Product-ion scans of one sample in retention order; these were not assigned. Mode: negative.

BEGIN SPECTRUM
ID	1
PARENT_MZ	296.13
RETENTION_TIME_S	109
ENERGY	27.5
264.04 [6]  205.97 [12]  191.06 [5]
164.09 [23]  150.97 [6]  149.93 [100]
132.91 [7]
END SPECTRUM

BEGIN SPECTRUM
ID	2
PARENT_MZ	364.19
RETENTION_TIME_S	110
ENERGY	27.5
278.16 [9]  277.10 [100]
END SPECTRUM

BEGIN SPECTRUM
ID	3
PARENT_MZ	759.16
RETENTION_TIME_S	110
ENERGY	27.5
750.60 [10]  749.79 [35]  741.93 [12]
741.04 [100]  737.10 [5]  728.96 [4]
728.11 [33]  719.41 [4]  718.79 [6]
END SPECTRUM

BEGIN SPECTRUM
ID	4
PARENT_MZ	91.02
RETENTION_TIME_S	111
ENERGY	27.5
90.86 [100]  89.01 [6]  70.99 [9]
58.98 [5]
END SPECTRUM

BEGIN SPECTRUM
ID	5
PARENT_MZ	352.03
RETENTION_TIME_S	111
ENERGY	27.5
308.09 [100]
END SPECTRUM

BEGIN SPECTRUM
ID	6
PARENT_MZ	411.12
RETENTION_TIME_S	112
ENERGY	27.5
281.97 [32]  133.90 [86]  127.94 [100]
END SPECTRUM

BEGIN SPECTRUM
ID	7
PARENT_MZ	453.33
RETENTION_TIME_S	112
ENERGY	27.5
435.06 [8]  343.17 [5]  337.11 [10]
231.95 [7]  231.08 [100]  221.14 [11]
END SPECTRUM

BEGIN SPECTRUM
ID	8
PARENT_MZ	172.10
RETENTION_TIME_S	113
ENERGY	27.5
172.06 [24]  154.03 [100]
END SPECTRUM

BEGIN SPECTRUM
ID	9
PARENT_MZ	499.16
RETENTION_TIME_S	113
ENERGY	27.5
272.09 [100]  254.05 [14]  226.05 [9]
179.05 [5]
END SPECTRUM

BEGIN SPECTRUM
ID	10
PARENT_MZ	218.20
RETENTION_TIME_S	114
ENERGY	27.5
175.11 [9]  174.06 [100]
END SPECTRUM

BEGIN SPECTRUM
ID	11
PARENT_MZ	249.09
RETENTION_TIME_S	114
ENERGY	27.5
135.95 [4]  134.93 [100]
END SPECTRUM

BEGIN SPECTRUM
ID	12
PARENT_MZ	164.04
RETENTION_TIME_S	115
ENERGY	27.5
164.05 [38]  146.98 [100]
END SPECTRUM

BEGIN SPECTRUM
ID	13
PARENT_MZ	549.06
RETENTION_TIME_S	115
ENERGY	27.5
490.20 [5]  387.14 [100]  358.13 [72]
353.98 [59]  352.11 [54]  343.19 [13]
310.06 [19]  309.13 [6]  284.06 [5]
238.00 [6]  196.03 [25]  192.12 [10]
190.02 [32]
END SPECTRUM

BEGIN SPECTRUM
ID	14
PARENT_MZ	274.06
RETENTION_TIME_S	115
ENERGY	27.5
194.10 [100]  192.03 [7]
END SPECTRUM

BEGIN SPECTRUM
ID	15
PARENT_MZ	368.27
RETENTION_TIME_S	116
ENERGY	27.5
352.17 [8]  351.16 [39]  350.13 [9]
324.21 [7]  323.27 [13]  306.93 [6]
288.30 [5]  287.20 [42]  259.07 [43]
257.51 [7]  198.72 [6]  164.98 [17]
164.05 [100]  147.09 [11]
END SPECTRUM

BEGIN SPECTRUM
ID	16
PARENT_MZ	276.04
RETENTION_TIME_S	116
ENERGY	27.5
196.05 [11]  195.07 [100]  194.07 [53]
193.06 [12]  192.04 [5]
END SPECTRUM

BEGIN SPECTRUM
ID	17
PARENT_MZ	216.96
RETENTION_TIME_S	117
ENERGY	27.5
217.06 [7]  138.05 [7]  136.96 [100]
80.93 [16]  79.91 [5]
END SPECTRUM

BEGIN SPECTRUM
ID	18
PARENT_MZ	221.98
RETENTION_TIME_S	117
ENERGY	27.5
178.19 [100]
END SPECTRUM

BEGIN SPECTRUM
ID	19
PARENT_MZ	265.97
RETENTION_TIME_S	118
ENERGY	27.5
133.92 [100]
END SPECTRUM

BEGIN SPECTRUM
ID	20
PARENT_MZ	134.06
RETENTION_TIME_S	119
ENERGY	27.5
133.97 [100]  115.02 [1]  107.03 [1]
END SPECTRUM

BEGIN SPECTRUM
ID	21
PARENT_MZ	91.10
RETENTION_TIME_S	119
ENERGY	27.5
90.94 [100]  88.95 [4]  70.93 [9]
58.97 [6]
END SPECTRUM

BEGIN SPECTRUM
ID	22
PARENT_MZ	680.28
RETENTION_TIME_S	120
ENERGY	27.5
663.34 [4]  500.35 [6]  486.12 [11]
485.15 [100]  425.18 [4]  407.03 [20]
383.29 [24]  341.07 [7]  305.16 [5]
286.97 [4]  221.09 [18]  194.10 [10]
END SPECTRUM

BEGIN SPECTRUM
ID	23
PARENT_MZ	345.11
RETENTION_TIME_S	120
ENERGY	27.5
266.08 [14]  265.13 [100]  263.06 [19]
END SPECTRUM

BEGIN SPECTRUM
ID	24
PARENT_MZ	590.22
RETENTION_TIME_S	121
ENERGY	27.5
572.25 [100]
END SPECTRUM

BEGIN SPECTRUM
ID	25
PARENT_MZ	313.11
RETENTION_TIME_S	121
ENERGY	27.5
268.04 [5]  234.17 [13]  233.07 [100]
END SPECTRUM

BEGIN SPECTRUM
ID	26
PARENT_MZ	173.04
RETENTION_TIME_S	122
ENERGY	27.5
172.87 [100]  154.90 [2]  153.96 [5]
147.08 [2]  145.95 [23]  131.11 [1]
109.04 [2]  94.06 [1]  93.00 [19]
79.96 [5]
END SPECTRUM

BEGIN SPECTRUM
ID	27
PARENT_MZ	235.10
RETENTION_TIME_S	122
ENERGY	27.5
192.02 [5]  190.98 [57]  161.05 [7]
159.99 [100]  74.01 [9]
END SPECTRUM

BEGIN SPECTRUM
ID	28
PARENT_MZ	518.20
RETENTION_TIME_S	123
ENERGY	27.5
194.01 [100]
END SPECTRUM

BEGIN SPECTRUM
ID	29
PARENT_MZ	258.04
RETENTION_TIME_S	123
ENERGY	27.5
179.08 [9]  178.02 [100]  80.91 [7]
END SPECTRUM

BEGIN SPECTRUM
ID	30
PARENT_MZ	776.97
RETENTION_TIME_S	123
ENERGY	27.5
518.26 [8]  258.12 [100]
END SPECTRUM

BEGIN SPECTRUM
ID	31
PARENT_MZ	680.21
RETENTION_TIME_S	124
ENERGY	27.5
486.21 [13]  485.08 [100]  425.21 [4]
409.17 [4]  407.16 [43]  383.15 [19]
338.20 [11]  323.01 [5]  221.10 [18]
194.14 [18]
END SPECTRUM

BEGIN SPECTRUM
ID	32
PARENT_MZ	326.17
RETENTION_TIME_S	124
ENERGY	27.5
308.16 [5]  277.99 [50]  266.15 [5]
236.07 [100]  164.07 [14]
END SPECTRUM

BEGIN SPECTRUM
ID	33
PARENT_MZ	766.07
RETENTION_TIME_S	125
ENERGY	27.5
757.00 [28]  748.98 [10]  748.10 [100]
744.13 [6]  735.06 [39]  725.86 [6]
438.06 [7]
END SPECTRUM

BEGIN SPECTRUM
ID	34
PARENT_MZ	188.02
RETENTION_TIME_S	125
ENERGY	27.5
144.05 [100]
END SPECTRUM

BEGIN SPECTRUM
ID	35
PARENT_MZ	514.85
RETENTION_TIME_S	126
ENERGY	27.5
326.10 [69]  236.07 [13]  187.99 [100]
164.13 [5]
END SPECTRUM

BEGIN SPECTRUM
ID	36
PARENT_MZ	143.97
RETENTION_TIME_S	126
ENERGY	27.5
144.02 [100]  143.18 [7]
END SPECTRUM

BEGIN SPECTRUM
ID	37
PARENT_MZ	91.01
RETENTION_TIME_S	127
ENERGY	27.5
90.98 [100]  88.95 [4]  70.92 [8]
58.96 [6]
END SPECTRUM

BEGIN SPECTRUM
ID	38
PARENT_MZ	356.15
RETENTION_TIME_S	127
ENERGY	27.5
194.05 [100]
END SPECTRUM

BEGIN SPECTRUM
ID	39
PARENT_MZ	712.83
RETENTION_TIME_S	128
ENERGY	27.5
356.14 [100]
END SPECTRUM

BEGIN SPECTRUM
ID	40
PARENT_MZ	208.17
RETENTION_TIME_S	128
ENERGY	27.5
189.99 [7]  165.07 [4]  163.98 [100]
146.01 [7]  145.03 [5]  121.00 [9]
120.03 [18]
END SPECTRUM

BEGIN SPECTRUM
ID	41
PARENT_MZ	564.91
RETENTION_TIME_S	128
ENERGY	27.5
356.14 [100]  193.99 [5]
END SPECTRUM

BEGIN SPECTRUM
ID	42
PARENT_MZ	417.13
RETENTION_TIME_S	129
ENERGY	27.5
208.01 [100]  207.03 [9]
END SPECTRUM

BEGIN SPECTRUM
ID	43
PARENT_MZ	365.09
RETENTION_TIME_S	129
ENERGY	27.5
347.08 [5]  317.10 [29]  305.15 [8]
275.06 [100]  203.01 [19]
END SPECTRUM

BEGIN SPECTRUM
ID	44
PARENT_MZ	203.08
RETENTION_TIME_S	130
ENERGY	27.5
185.97 [10]  158.94 [100]  142.05 [11]
116.04 [27]
END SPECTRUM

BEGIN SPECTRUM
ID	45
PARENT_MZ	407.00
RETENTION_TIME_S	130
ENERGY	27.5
203.08 [100]
END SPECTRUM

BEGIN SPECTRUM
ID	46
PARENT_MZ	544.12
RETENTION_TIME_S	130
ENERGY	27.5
203.03 [100]
END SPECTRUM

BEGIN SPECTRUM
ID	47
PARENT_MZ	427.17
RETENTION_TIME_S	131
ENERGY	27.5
265.11 [100]
END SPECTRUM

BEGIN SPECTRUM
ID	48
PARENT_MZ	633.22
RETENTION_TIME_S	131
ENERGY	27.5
430.16 [33]  429.14 [100]
END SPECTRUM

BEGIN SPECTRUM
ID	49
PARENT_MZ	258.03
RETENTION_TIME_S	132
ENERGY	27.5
179.06 [12]  178.06 [100]
END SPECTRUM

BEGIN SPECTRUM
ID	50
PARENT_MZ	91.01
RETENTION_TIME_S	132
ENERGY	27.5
90.91 [100]  88.93 [6]  70.86 [9]
58.99 [6]
END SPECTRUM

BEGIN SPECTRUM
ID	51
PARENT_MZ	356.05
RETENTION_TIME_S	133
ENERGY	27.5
194.16 [100]
END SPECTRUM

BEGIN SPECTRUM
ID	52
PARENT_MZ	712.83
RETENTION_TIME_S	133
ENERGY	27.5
356.02 [100]
END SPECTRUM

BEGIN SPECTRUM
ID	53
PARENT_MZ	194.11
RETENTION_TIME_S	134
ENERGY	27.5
194.02 [62]  134.97 [20]  123.97 [7]
122.94 [100]
END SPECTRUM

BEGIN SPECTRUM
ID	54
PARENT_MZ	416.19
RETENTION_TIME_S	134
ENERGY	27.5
400.05 [5]  399.03 [100]  397.98 [8]
373.36 [8]
END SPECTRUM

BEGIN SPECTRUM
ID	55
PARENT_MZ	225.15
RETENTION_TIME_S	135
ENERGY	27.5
209.12 [6]  208.16 [5]  207.20 [69]
181.07 [10]  143.09 [23]  130.09 [4]
124.96 [10]  82.87 [100]  81.09 [17]
END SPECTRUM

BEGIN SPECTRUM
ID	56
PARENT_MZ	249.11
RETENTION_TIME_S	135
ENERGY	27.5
174.07 [10]  130.95 [100]  112.99 [4]
END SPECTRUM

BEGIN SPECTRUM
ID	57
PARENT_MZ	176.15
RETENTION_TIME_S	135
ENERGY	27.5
175.96 [100]  147.92 [6]  133.04 [1]
END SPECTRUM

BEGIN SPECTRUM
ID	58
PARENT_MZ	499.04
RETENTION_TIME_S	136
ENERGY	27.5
249.12 [100]
END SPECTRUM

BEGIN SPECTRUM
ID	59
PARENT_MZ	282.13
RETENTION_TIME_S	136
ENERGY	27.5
265.08 [12]  263.94 [77]  239.09 [10]
238.09 [100]  220.12 [33]  162.94 [5]
END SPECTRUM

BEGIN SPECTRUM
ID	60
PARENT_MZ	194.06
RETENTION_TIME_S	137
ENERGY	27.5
194.05 [85]  134.90 [18]  124.00 [4]
122.95 [100]
END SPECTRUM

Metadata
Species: Rattus norvegicus
Mass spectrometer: Thermo Q Exactive Orbitrap
Study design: Study of cerebral metabolite pools in rat brain after acute cocaine injection and after withdrawal following repeated cocaine, compared with controls.
Method: negative mode, reversed phase C18-PFP
Material: brain tissue
Run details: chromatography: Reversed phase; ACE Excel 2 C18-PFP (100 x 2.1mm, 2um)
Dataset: Cocaine administration and withdrawal
Repository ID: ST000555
